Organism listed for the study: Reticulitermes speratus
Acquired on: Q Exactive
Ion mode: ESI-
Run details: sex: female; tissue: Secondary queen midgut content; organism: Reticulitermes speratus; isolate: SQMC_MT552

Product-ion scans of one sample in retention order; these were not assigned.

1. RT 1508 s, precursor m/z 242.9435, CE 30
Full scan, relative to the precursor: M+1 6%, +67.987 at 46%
Product m/z    rel_int (%)
78.9576        2.8
103.9188       2.2
115.9193       4.2
118.9647       5.6
130.9822       4.9
146.9599       87.8
152.9031       3.6
158.9763       2.9
174.9551       100.0
175.9577       2.9
189.0068       16.2
196.9697       4.2

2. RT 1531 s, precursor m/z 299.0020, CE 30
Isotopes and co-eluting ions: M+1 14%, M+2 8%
Product m/z    rel_int (%)
99.9242        12.8
115.9192       14.1
136.9084       12.8
165.0162       10.8
181.0105       31.5
181.8967       13.1
183.9122       53.8
187.9408       30.5
194.8240       12.1
209.0065       43.2
225.0009       40.4
231.9285       10.1
252.9961       100.0
271.0068       72.7

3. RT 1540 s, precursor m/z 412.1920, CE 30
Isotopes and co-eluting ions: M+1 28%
Product m/z    rel_int (%)
90.9318        66.6
99.9245        69.0
116.9270       77.1
146.9370       100.0
175.0020       50.4

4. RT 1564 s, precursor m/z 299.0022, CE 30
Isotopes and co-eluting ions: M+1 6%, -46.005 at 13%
Product m/z    rel_int (%)
99.9243        14.9
115.9194       16.4
144.9215       11.4
165.0149       14.0
181.0107       26.8
181.8961       39.5
183.9122       80.7
187.9404       32.0
197.0062       9.5
209.0065       51.4
225.0006       49.5
231.9311       16.5
252.9961       100.0
271.0068       66.0

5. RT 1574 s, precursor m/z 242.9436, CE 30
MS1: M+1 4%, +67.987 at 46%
Product m/z    rel_int (%)
78.9574        2.1
103.9187       3.2
115.9189       4.5
118.9650       4.6
130.9822       5.5
146.9598       94.1
147.9632       2.3
152.9036       4.2
152.9581       2.1
158.9766       2.3
174.9550       100.0
175.9580       4.0
189.0073       16.7
196.9692       3.8

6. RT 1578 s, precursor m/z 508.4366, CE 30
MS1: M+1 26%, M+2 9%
Product m/z    rel_int (%)
55.0174        2.5
119.8496       2.8
149.1128       3.3
170.1173       3.7
171.1016       100.0
172.1048       7.2
174.9555       10.3
304.9122       3.7
336.3292       4.6
419.2196       4.4
490.4254       3.9

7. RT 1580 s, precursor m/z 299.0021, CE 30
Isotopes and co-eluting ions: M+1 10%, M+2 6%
Product m/z    rel_int (%)
99.9240        20.7
103.9190       14.8
115.9192       22.5
181.0107       27.4
181.8971       26.0
183.9120       63.9
187.9407       62.8
197.0074       18.9
209.0060       54.8
210.9486       15.7
225.0011       76.7
231.9320       13.3
252.9964       100.0
271.0062       91.0

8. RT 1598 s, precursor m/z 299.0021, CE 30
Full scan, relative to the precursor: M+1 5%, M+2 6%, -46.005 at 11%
Product m/z    rel_int (%)
103.9188       13.1
115.9194       12.9
136.9082       21.2
181.0108       20.2
181.8960       19.6
183.9123       57.7
187.9409       24.7
194.8240       15.2
197.0060       18.5
209.0061       48.1
225.0009       48.6
231.9318       11.9
252.9961       100.0
271.0071       61.9

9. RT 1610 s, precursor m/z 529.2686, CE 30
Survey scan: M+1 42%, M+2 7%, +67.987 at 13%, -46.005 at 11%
Product m/z    rel_int (%)
146.9368       5.1
154.9462       100.0
155.9454       9.3
172.9566       8.2
267.2030       3.3
331.2379       4.0
465.2497       5.6
483.2614       27.1
484.2645       9.6

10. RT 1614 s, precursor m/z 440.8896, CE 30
Product m/z    rel_int (%)
526.8959       61.0
663.2253       69.0
805.9092       78.4
842.6776       72.0
1922.4434      85.4
3261.5330      100.0

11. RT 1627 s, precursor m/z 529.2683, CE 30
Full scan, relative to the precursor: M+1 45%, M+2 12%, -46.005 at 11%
Product m/z    rel_int (%)
146.9382       3.4
154.9462       100.0
155.9461       6.6
172.9571       6.1
174.9548       4.8
186.0990       3.0
215.0031       3.8
465.2531       4.2
482.7022       3.9
483.2612       27.7
484.2632       12.4
512.8763       3.6

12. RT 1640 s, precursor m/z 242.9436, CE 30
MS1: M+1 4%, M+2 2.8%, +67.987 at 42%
Product m/z    rel_int (%)
115.9197       2.5
118.9649       6.0
130.9823       5.3
146.9599       87.5
152.9027       2.8
158.9779       2.1
174.9550       100.0
175.9579       3.1
189.0070       16.7
196.9690       2.4

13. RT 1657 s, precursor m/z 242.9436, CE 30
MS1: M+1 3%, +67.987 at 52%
Product m/z    rel_int (%)
115.9193       2.8
118.9647       7.1
130.9428       2.1
130.9826       3.3
137.0662       2.2
146.9598       91.7
152.9030       5.2
152.9404       2.1
158.9767       4.2
174.9550       100.0
175.9577       4.8
189.0068       15.7
196.9699       3.1
219.7426       2.2

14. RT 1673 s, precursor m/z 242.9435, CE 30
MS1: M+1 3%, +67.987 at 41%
Product m/z    rel_int (%)
78.9577        2.6
115.9191       5.6
118.9645       4.1
130.9821       5.3
146.9598       98.4
152.9033       3.7
152.9790       2.3
158.9775       3.0
174.9550       100.0
175.9585       2.6
189.0070       16.5
196.9691       2.1

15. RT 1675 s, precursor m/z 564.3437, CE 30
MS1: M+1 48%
Product m/z    rel_int (%)
75.0018        6.3
89.0906        6.9
114.1509       6.5
120.1388       7.2
146.9371       9.6
190.9260       10.3
535.2006       9.0
536.4503       9.4
564.3436       100.0

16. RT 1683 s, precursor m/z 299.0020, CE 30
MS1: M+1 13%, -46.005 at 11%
Product m/z    rel_int (%)
99.9242        20.6
115.9193       15.3
144.9216       11.6
165.0162       14.5
181.0110       20.5
181.8966       25.4
183.9125       62.4
187.9408       25.4
197.0054       11.8
209.0063       46.3
209.9675       10.5
225.0007       59.0
252.9963       100.0
271.0062       72.2

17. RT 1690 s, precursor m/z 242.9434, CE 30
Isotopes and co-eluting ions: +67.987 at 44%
Product m/z    rel_int (%)
103.9188       2.1
115.9194       3.4
118.9648       6.5
130.9823       3.9
146.9599       92.3
152.9027       2.5
158.9766       3.0
174.9550       100.0
175.9585       3.4
189.0070       13.2
196.9696       3.9
210.9469       2.1

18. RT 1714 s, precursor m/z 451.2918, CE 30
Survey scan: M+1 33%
Product m/z    rel_int (%)
84.8725        11.8
103.9186       19.2
130.9820       20.7
146.9367       19.3
146.9604       19.1
158.9775       49.0
174.9542       100.0
249.0568       14.2
249.9390       15.1
254.9644       16.1
293.3495       15.4
304.9123       32.2
309.8524       14.8
419.4335       16.1

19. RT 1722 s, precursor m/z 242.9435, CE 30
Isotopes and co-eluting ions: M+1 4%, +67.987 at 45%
Product m/z    rel_int (%)
78.9576        3.9
82.0102        2.1
115.9192       3.9
118.9647       6.1
130.9818       6.3
146.9599       98.5
147.9628       4.1
152.9031       3.7
152.9796       2.0
158.9762       3.9
174.9550       100.0
175.9584       2.4
189.0068       16.4
196.9693       3.6

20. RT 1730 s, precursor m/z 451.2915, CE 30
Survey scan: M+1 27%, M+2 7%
Product m/z    rel_int (%)
94.9791        29.6
103.9192       14.7
125.9449       14.3
130.9820       16.3
146.9607       17.4
151.9635       13.7
158.9767       35.4
174.9548       100.0
248.8638       15.1
269.8386       15.4
304.9127       28.2
367.2101       14.8
405.2855       35.8
406.2823       21.4

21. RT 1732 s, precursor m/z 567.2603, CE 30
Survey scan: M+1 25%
Product m/z    rel_int (%)
102.9479       10.0
146.9372       38.5
190.9271       17.9
280.8694       10.3
352.8497       9.4
449.2691       20.3
465.2599       13.6
477.2641       18.5
493.2587       43.0
521.2516       48.1
522.2548       18.8
539.2636       100.0
540.2659       27.4
567.2542       12.8

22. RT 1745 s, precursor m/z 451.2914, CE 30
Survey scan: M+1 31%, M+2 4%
Product m/z    rel_int (%)
75.0059        11.9
103.9189       16.6
130.9823       21.5
146.9595       34.7
158.9773       41.2
174.9553       100.0
218.8683       15.2
253.1995       15.4
304.9120       16.4
405.2845       54.1

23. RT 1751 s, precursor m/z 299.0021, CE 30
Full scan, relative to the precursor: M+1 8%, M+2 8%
Product m/z    rel_int (%)
99.9241        17.9
115.9195       17.0
136.9081       21.2
166.9085       11.7
181.0106       32.2
181.8965       28.1
183.9122       76.8
187.9402       28.4
194.8234       14.7
197.0060       17.6
209.0054       45.2
225.0011       52.1
252.9961       100.0
271.0068       75.1

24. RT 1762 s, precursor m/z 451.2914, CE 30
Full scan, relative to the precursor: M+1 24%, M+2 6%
Product m/z    rel_int (%)
64.9120        17.3
146.9364       21.6
146.9593       23.8
158.9768       25.0
172.0113       19.0
174.9552       100.0
437.7289       21.1

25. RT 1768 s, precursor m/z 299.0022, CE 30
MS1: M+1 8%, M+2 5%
Product m/z    rel_int (%)
99.9243        22.9
115.9192       22.7
144.9221       14.8
166.9095       14.0
181.0108       32.0
181.8968       25.5
183.9125       95.1
187.9405       46.0
197.0056       19.4
209.0065       63.1
225.0012       76.6
231.9308       20.9
252.9967       100.0
271.0064       83.2

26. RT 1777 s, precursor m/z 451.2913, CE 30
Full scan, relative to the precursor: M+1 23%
Product m/z    rel_int (%)
62.9119        12.7
68.9719        15.3
103.9186       24.0
115.9200       15.1
130.9818       22.5
146.9372       15.6
146.9604       18.6
158.9771       26.6
174.9550       100.0
183.9126       19.9
228.8598       14.1
323.2232       15.9

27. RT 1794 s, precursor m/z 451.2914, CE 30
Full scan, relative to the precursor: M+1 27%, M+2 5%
Product m/z    rel_int (%)
59.9341        25.0
79.9826        25.6
146.9602       50.9
158.9776       47.8
174.9549       100.0
228.1915       23.7
307.0663       26.8
330.7730       30.5

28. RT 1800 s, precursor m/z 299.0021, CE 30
Product m/z    rel_int (%)
99.9239        25.7
115.9188       10.6
116.9269       10.6
136.9087       12.4
165.0155       23.0
181.0108       28.2
181.8966       27.7
183.9118       68.2
187.9412       41.9
197.0067       20.7
209.0060       39.7
225.0012       67.3
252.9964       100.0
271.0062       66.6

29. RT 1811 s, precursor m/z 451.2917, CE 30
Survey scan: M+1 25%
Product m/z    rel_int (%)
104.9272       13.0
146.9373       14.7
146.9595       15.5
158.9773       23.2
162.1228       13.1
174.9550       100.0
221.0247       14.6
248.1690       12.6
264.8933       12.4

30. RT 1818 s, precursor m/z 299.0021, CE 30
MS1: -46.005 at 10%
Product m/z    rel_int (%)
99.9244        24.4
115.9194       17.8
116.9271       13.9
136.9080       22.4
165.0157       13.2
181.0105       25.4
181.8961       35.9
183.9123       72.3
187.9408       36.2
209.0061       43.9
225.0011       61.5
231.9319       24.7
252.9964       100.0
271.0064       76.8

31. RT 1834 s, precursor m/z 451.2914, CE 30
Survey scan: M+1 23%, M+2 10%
Product m/z    rel_int (%)
61.9233        13.9
86.1226        17.1
99.9233        19.1
102.9470       28.2
146.9369       22.8
146.9596       36.6
158.9775       58.1
174.9550       100.0
190.9266       22.9
304.9129       26.1
311.1806       19.0
400.0369       19.1

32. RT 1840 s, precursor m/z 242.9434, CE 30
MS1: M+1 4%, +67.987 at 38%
Product m/z    rel_int (%)
78.9580        2.0
115.9193       5.9
118.9648       5.0
130.9823       7.3
146.9597       95.0
152.9022       2.1
158.9764       2.8
174.9550       100.0
175.9582       3.8
182.0356       2.2
189.0071       16.7
196.9693       2.0

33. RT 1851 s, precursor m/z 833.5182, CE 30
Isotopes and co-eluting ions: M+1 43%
Product m/z    rel_int (%)
146.9371       46.8
241.0114       67.9
255.2320       100.0
279.2316       60.3
446.9022       34.0
469.9798       34.3
833.5129       84.3

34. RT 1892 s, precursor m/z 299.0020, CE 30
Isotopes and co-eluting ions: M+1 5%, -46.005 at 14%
Product m/z    rel_int (%)
99.9245        11.2
115.9193       18.3
136.9085       24.1
166.9099       13.5
181.0103       31.2
181.8968       42.0
183.9121       97.2
187.9417       41.0
194.8233       13.7
197.0059       15.6
209.0063       46.4
225.0004       52.4
252.9964       100.0
271.0067       76.4

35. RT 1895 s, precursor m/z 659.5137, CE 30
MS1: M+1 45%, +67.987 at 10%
Product m/z    rel_int (%)
75.0248        5.9
78.9571        9.4
81.9920        5.9
124.0156       100.0
174.9561       7.0
415.3147       8.2
659.5150       40.2

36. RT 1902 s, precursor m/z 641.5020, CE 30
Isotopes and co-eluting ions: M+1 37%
Product m/z    rel_int (%)
124.0156       100.0
146.9372       8.6
344.3222       5.4
641.5016       38.3

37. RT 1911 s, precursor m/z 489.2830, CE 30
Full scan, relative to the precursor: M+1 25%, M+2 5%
Product m/z    rel_int (%)
102.9473       38.7
103.9186       11.4
146.9373       100.0
147.9400       4.4
157.8794       3.5
174.9545       13.2
190.9278       42.4
198.2221       3.2
200.0808       3.7
356.9473       3.6
357.3122       13.7
401.3055       7.8
445.2928       19.6
489.2816       79.0

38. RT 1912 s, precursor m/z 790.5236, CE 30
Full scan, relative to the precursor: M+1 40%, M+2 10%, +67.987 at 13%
Product m/z    rel_int (%)
125.0957       64.9
126.8290       25.6
129.9742       25.4
146.9373       29.7
171.1009       100.0
187.0970       95.4
257.8944       26.9
280.8160       29.8
281.2483       82.0
725.8561       30.3

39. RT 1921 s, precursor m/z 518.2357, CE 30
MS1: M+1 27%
Product m/z    rel_int (%)
103.9191       29.3
146.9597       29.8
174.9548       75.1
385.2596       48.4
386.2635       20.2
415.2336       100.0
416.2381       34.0
425.7995       22.3
429.2469       79.7
458.8284       20.5
473.2374       67.9
518.2335       66.3

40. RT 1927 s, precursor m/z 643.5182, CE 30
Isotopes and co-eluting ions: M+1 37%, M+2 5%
Product m/z    rel_int (%)
63.8890        3.8
65.8854        5.0
124.0155       100.0
141.8181       5.4
211.1634       6.1
504.8033       5.6
643.5153       52.7

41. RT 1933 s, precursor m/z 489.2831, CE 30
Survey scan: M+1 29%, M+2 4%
Product m/z    rel_int (%)
102.9472       35.8
103.9186       5.6
146.9373       100.0
147.9386       3.9
150.0928       4.2
174.9550       16.8
190.9275       64.8
324.2179       4.4
357.3128       23.3
401.3033       20.4
402.3046       5.9
445.2924       40.9
446.2931       7.1
489.2831       75.9

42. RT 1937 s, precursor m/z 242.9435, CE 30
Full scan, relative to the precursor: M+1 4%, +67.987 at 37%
Product m/z    rel_int (%)
78.9576        2.3
115.9192       2.6
118.9649       4.3
128.0318       2.0
130.9821       5.5
146.9598       100.0
152.9032       5.0
158.9770       3.8
174.9549       95.5
175.9594       2.5
181.9112       2.8
189.0075       17.3
196.9695       4.6

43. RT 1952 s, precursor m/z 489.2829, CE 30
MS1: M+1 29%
Product m/z    rel_int (%)
102.9473       26.6
146.9372       68.2
174.9551       11.5
190.9273       42.2
259.7325       3.0
357.3138       21.9
358.3148       3.0
368.4198       2.7
401.3036       13.6
445.2946       22.6
489.2827       100.0

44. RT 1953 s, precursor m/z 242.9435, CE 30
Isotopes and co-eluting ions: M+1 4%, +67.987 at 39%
Product m/z    rel_int (%)
102.9869       2.2
118.9647       4.8
124.8898       2.1
130.9823       7.3
146.9598       100.0
152.9032       3.6
158.9773       3.5
174.9549       92.5
189.0070       17.7
196.9691       2.6
235.9003       3.2

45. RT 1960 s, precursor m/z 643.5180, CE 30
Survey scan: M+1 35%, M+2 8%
Product m/z    rel_int (%)
78.9575        3.5
124.0156       100.0
643.5172       48.5

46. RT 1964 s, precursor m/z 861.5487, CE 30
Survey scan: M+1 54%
Product m/z    rel_int (%)
78.9578        6.3
146.9373       6.8
152.9946       11.3
222.9996       7.4
241.0107       20.7
281.2484       100.0
282.2507       10.0
297.0390       5.4
417.2410       9.3
433.8997       4.5
448.9620       4.8
534.7306       5.2
674.9738       5.9
861.5452       57.1

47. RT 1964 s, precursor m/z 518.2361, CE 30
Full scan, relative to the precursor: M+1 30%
Product m/z    rel_int (%)
103.9189       11.1
162.9512       9.4
174.9548       21.8
385.2592       81.5
386.2607       13.4
415.2328       100.0
416.2385       34.2
417.2448       11.7
429.2504       67.9
430.2513       13.4
460.2319       11.2
473.2379       60.4
474.2398       15.2
518.2371       52.6

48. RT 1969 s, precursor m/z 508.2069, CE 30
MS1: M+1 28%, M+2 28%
Product m/z    rel_int (%)
123.8996       2.3
141.9109       2.5
146.9368       3.6
174.9550       4.5
419.2197       100.0
420.2233       18.2
433.1992       2.6
450.2006       34.1
451.2036       6.1
463.2100       37.3
464.2108       5.2
485.1394       3.3
508.2059       19.0

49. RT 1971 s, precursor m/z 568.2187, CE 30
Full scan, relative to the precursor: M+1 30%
Product m/z    rel_int (%)
102.9474       11.3
146.9369       24.8
181.8961       15.9
183.9125       19.6
190.9279       13.5
218.8672       9.7
492.2015       100.0
493.2046       16.4
495.2224       12.1
510.2129       43.0
511.2141       15.3
522.2087       17.5
540.2227       94.9
541.2210       18.0

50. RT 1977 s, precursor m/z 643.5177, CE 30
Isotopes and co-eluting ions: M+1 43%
Product m/z    rel_int (%)
119.0413       4.2
124.0156       100.0
142.1045       5.2
226.0026       5.3
277.2484       5.2
324.0783       5.2
643.5190       45.0

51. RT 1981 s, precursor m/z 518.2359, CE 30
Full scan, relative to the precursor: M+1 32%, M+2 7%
Product m/z    rel_int (%)
103.9187       8.3
162.9505       11.6
174.9553       13.6
385.2593       72.5
386.2629       12.3
415.2333       100.0
416.2386       32.5
429.2508       60.1
430.2563       12.3
447.2233       7.2
460.2306       10.2
473.2379       50.1
474.2394       11.5
518.2357       44.8

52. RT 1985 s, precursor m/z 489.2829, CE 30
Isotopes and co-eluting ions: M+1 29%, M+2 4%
Product m/z    rel_int (%)
102.9472       2.6
109.1461       1.1
146.9372       7.3
146.9603       1.8
174.9551       4.0
190.9273       2.4
357.3135       19.0
358.3164       2.4
401.2541       1.6
401.3029       18.3
402.3043       3.4
445.2921       25.5
446.2935       5.7
489.2821       100.0

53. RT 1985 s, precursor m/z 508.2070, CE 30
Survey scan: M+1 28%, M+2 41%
Product m/z    rel_int (%)
141.9109       3.9
174.9545       11.2
269.2482       3.3
294.7731       3.4
419.2196       100.0
420.2219       16.9
450.2000       25.2
451.2022       4.2
463.2095       27.3
508.2040       17.4

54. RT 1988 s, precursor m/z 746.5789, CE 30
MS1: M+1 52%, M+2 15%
Product m/z    rel_int (%)
59.0126        45.8
71.0122        48.0
89.0229        71.2
100.0478       21.8
101.0228       61.4
113.0227       26.7
119.0338       29.9
538.5227       30.0
575.6392       24.8
595.9231       27.1
700.5709       100.0
701.5754       45.4

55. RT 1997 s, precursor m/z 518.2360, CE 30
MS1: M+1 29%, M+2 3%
Product m/z    rel_int (%)
103.9188       10.3
162.9505       7.1
174.9549       26.8
385.2594       62.0
386.2650       9.4
415.2332       100.0
416.2375       35.9
429.2491       81.3
430.2500       9.4
434.2506       8.3
447.2209       7.5
473.2376       51.6
474.2384       15.2
518.2350       38.2

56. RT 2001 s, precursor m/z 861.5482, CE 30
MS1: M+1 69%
Product m/z    rel_int (%)
146.9379       37.6
152.9953       36.9
176.9014       32.3
205.0477       31.6
206.9286       30.5
279.2336       88.6
283.2630       100.0
305.7942       36.3
395.3699       38.8
464.3402       36.2
528.5723       37.8
652.7786       41.1
854.4435       37.9
861.5466       75.1

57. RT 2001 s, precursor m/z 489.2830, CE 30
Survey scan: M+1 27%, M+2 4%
Product m/z    rel_int (%)
98.9665        1.7
102.9471       13.3
103.9188       4.3
137.9268       1.8
146.9371       45.2
174.9544       5.7
190.9277       21.4
357.3124       19.6
358.3171       3.3
401.3024       17.7
402.3059       5.9
445.2921       26.7
446.2944       5.6
489.2825       100.0

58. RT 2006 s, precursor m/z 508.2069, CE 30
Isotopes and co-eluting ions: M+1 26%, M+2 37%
Product m/z    rel_int (%)
146.9600       6.4
168.8741       6.5
174.9545       8.9
279.8806       6.5
325.8451       6.4
419.2198       100.0
420.2221       22.0
450.2006       27.7
451.2069       7.4
462.7883       6.5
463.2090       30.5
508.2052       11.8

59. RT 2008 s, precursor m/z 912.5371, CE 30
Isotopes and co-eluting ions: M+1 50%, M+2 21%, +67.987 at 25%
Product m/z    rel_int (%)
128.9580       100.0
140.9935       41.7
279.2328       60.4
281.2492       75.0
445.9725       37.8
505.4139       38.6

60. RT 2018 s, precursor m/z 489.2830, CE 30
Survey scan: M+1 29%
Product m/z    rel_int (%)
102.9473       15.4
103.9188       3.9
146.9373       48.8
157.0620       2.3
163.9240       2.3
174.9550       9.9
190.9275       25.8
200.1620       2.4
357.3120       15.7
358.3147       3.4
401.3027       13.6
402.3034       2.5
445.2920       26.6
489.2823       100.0

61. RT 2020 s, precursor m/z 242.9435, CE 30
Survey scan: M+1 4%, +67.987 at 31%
Product m/z    rel_int (%)
62.9403        2.0
115.9194       4.4
118.9648       3.3
130.9821       7.7
146.9599       90.1
152.9032       3.5
158.9767       4.7
174.9550       100.0
189.0072       13.9
232.1372       2.4

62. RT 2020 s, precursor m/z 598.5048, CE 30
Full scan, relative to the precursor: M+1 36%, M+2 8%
Product m/z    rel_int (%)
54.9771        6.4
103.9191       13.3
174.9557       14.2
190.9272       9.9
193.8596       10.7
209.1887       10.8
240.1192       9.6
253.2528       21.8
263.8601       9.5
366.0867       9.5
370.7604       10.9
552.4991       100.0
553.4994       26.3
576.0971       9.1

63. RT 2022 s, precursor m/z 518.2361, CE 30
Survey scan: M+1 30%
Product m/z    rel_int (%)
103.9189       20.0
129.8872       11.2
132.0184       8.8
146.9596       10.3
156.1944       8.7
174.9548       50.2
304.9116       15.8
385.2587       78.8
415.2327       100.0
416.2357       30.2
429.2489       59.8
473.2358       48.3
474.2404       18.9
518.2380       45.9

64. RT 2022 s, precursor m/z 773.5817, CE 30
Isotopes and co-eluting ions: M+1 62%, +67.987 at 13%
Product m/z    rel_int (%)
78.9578        54.2
125.0552       7.7
128.0938       7.8
136.1349       8.3
146.9367       11.4
168.0420       94.0
188.8637       10.0
311.0027       9.3
706.1445       9.5
713.5587       100.0
714.5635       29.1

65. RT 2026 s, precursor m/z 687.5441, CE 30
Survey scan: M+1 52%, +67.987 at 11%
Product m/z    rel_int (%)
50.9264        4.1
53.9987        4.3
78.9574        7.1
124.0155       100.0
168.8875       5.8
174.9546       10.7
283.8512       5.8
286.8553       5.9
313.2855       6.6
687.5414       41.9

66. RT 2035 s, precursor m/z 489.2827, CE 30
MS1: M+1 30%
Product m/z    rel_int (%)
102.9473       25.0
103.9187       7.3
146.9372       78.4
147.9393       4.8
174.9547       8.4
190.9276       40.1
236.1380       3.7
357.3131       19.8
358.3183       4.8
401.3023       19.1
445.2912       26.3
446.2939       7.4
467.3135       4.4
489.2820       100.0

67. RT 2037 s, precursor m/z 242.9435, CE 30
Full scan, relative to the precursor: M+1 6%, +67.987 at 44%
Product m/z    rel_int (%)
52.0507        2.4
115.9190       6.6
118.9644       5.3
130.9821       8.6
143.9072       3.2
146.9598       100.0
152.9033       6.5
158.9753       3.6
174.9550       91.3
189.0068       18.6
196.9684       4.4

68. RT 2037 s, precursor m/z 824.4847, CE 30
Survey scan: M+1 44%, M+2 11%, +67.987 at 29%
Product m/z    rel_int (%)
107.8839       4.7
140.0101       6.6
279.2321       86.9
280.2357       10.2
281.2480       100.0
282.2521       12.0
295.3404       5.3
342.2892       5.1
348.7144       5.3
360.2966       5.6
527.5035       6.0
740.5222       31.9
741.5306       8.4

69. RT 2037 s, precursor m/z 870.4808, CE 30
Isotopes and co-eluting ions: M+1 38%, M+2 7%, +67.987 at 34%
Product m/z    rel_int (%)
279.2321       64.0
281.2484       58.7
477.1331       25.2
489.6591       27.2
493.2987       26.2
562.2449       27.6
584.0455       31.9
870.4758       100.0

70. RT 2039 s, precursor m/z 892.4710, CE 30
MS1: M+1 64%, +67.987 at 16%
Product m/z    rel_int (%)
146.9843       19.0
179.9707       14.7
203.2088       16.0
263.7108       20.2
279.2325       100.0
281.2483       79.1
301.7599       17.4
339.7384       17.1
487.1931       20.0
657.1401       17.4
740.5225       58.1

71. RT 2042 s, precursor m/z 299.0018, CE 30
Product m/z    rel_int (%)
99.9241        8.7
115.9192       18.5
136.9082       17.4
181.0106       26.0
181.8963       33.3
183.9120       77.1
187.9405       28.0
194.8226       12.8
209.0065       37.5
210.9508       8.7
225.0009       53.0
231.9315       15.0
252.9959       100.0
271.0066       58.8

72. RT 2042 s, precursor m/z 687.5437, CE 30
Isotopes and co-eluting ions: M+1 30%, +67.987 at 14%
Product m/z    rel_int (%)
50.9704        7.4
124.0155       100.0
146.9371       14.3
174.9546       9.0
190.9280       10.5
199.7697       9.6
348.8867       8.4
370.8940       8.6
553.4241       8.2
687.5419       44.7

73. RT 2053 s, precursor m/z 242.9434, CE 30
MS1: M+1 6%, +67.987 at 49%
Product m/z    rel_int (%)
115.9188       7.1
118.9648       3.6
130.9819       6.9
143.9082       2.6
146.9598       100.0
152.9023       2.3
158.9762       3.5
161.0106       2.9
174.9549       91.7
175.9580       4.1
189.0069       16.9
196.9685       2.8
201.9776       2.1

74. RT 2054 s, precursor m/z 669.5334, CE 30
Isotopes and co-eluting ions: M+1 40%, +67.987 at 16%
Product m/z    rel_int (%)
61.9873        5.5
78.9579        5.8
124.0155       100.0
146.9370       8.9
174.9547       7.6
669.5336       40.6

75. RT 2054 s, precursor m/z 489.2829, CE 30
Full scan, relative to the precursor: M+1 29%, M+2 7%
Product m/z    rel_int (%)
67.0736        4.2
102.9473       33.8
115.9294       3.4
146.9372       100.0
146.9588       4.9
147.9396       6.0
174.9545       17.5
190.9270       53.6
357.3126       24.2
394.4132       4.0
401.3010       13.3
445.2935       25.6
446.2950       3.8
489.2821       74.3

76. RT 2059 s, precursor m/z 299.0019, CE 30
Product m/z    rel_int (%)
99.9240        22.5
115.9190       20.4
136.9076       25.0
181.0104       34.4
181.8962       35.3
183.9124       95.8
187.9410       29.8
194.8228       14.4
209.0061       43.5
225.0009       72.2
231.9315       13.7
252.9967       100.0
253.9981       17.1
271.0065       73.9

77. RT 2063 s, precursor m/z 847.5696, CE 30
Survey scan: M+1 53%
Product m/z    rel_int (%)
78.9578        24.2
92.9446        5.0
113.9107       5.2
114.9742       5.1
122.8860       5.5
241.0113       40.9
279.2321       100.0
280.2357       9.1
330.1965       6.8
392.3790       5.6
405.2765       76.4
567.3325       10.4
847.5677       80.0

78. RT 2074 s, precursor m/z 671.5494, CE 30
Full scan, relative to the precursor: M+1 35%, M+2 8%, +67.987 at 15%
Product m/z    rel_int (%)
74.0434        5.7
78.9574        6.7
124.0157       100.0
196.1654       6.8
199.9658       6.2
293.3680       6.6
337.7054       6.2
400.0472       7.3
425.1857       6.8
477.5807       6.6
484.3810       6.6
541.2912       5.9
569.8575       6.8
671.5475       49.0

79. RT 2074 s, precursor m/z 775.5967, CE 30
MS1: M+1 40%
Product m/z    rel_int (%)
78.9576        63.3
168.0418       90.4
202.8512       10.0
245.9649       9.0
370.2655       8.9
445.1644       10.0
715.5718       100.0
716.5778       32.4

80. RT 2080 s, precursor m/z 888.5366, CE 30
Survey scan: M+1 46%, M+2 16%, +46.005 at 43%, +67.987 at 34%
Product m/z    rel_int (%)
85.0337        22.4
102.9311       26.9
117.0742       22.8
128.0606       22.3
128.9580       100.0
131.8856       23.3
200.9338       22.4
202.2281       26.6
255.2336       54.5
281.2490       68.8
442.8888       25.7
460.6738       25.0
479.1385       27.3
744.5464       37.7

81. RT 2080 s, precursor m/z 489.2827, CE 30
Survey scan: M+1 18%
Product m/z    rel_int (%)
102.9472       44.3
103.9183       9.6
127.0957       3.5
146.9372       100.0
174.9549       14.4
190.9276       45.1
196.8835       4.7
357.3173       8.4
401.3023       11.9
445.2896       14.5
489.2827       80.9

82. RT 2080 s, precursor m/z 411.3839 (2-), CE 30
Product m/z    rel_int (%)
62.1343        9.3
91.5740        28.6
102.9472       17.3
136.9082       13.1
146.9373       78.9
146.9603       11.1
162.4451       9.6
174.9551       70.6
190.9280       44.1
365.3766       37.0
365.9529       10.9
411.3828       100.0
427.8853       9.4
643.9587       10.0

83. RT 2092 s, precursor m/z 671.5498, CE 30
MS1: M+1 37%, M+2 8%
Product m/z    rel_int (%)
62.9876        5.0
101.0554       5.4
106.8858       5.7
124.0154       100.0
149.9460       4.9
174.9550       8.2
257.0727       5.9
465.4621       6.8
548.1262       5.3
671.5474       54.6

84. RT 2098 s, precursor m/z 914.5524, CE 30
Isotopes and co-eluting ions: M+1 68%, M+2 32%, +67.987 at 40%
Product m/z    rel_int (%)
79.0412        7.0
128.9583       54.1
281.2482       100.0
403.2473       9.6
432.8394       9.6
484.8074       9.4
518.5650       8.7
639.8376       9.3
770.5673       19.4
771.5754       14.0

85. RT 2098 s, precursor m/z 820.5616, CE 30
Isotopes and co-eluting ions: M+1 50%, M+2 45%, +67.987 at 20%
Product m/z    rel_int (%)
74.1044        5.3
78.9576        5.7
281.2484       100.0
282.2505       12.0
527.5161       7.2
551.3770       6.8
642.9773       5.9
728.3688       6.3
770.5749       15.9
771.5782       8.3

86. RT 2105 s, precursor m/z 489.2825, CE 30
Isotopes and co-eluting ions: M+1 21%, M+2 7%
Product m/z    rel_int (%)
102.9472       34.1
103.9191       6.2
146.9373       100.0
174.9552       15.9
190.9277       41.4
230.7717       5.4
265.8503       5.5
270.7715       5.5
357.3128       13.3
401.3008       8.3
402.3069       6.3
429.3374       5.9
445.2927       24.7
489.2822       98.3

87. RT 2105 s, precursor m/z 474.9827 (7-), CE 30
Product m/z    rel_int (%)
230.9868       39.7
304.9843       21.2
317.8521       18.1
430.9928       100.0
599.1818       18.9
657.5594       20.0
663.6426       18.7
1243.1903      25.4
1661.5096      25.2

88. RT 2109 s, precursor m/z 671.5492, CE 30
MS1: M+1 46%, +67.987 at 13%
Product m/z    rel_int (%)
75.0224        3.1
78.9573        7.3
124.0155       100.0
149.9478       3.1
156.1302       3.6
174.9551       5.6
269.7047       3.7
365.9788       4.3
521.4232       4.2
671.5486       57.5

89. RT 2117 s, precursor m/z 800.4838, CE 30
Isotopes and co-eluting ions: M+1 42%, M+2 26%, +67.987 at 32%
Product m/z    rel_int (%)
57.9618        9.7
239.2941       12.8
255.2331       82.3
281.2480       100.0
454.4533       12.8
516.8785       13.4
529.2642       13.6
716.5265       16.3

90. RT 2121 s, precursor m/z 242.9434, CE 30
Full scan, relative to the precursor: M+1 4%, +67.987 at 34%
Product m/z    rel_int (%)
76.9345        2.5
115.9192       7.1
118.9645       7.0
122.8926       2.7
130.9823       6.4
146.9599       92.8
147.9638       4.0
158.0910       2.1
158.9771       4.3
174.9548       100.0
175.9584       2.3
189.0071       16.9

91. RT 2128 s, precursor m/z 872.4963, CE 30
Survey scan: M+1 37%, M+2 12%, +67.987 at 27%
Product m/z    rel_int (%)
90.0381        8.6
140.0103       12.9
177.1762       7.8
196.0373       15.0
279.9876       9.7
281.2480       100.0
282.2522       10.3
298.0003       11.8
411.2058       18.8
562.2465       45.6
642.5761       8.9
872.4936       64.4
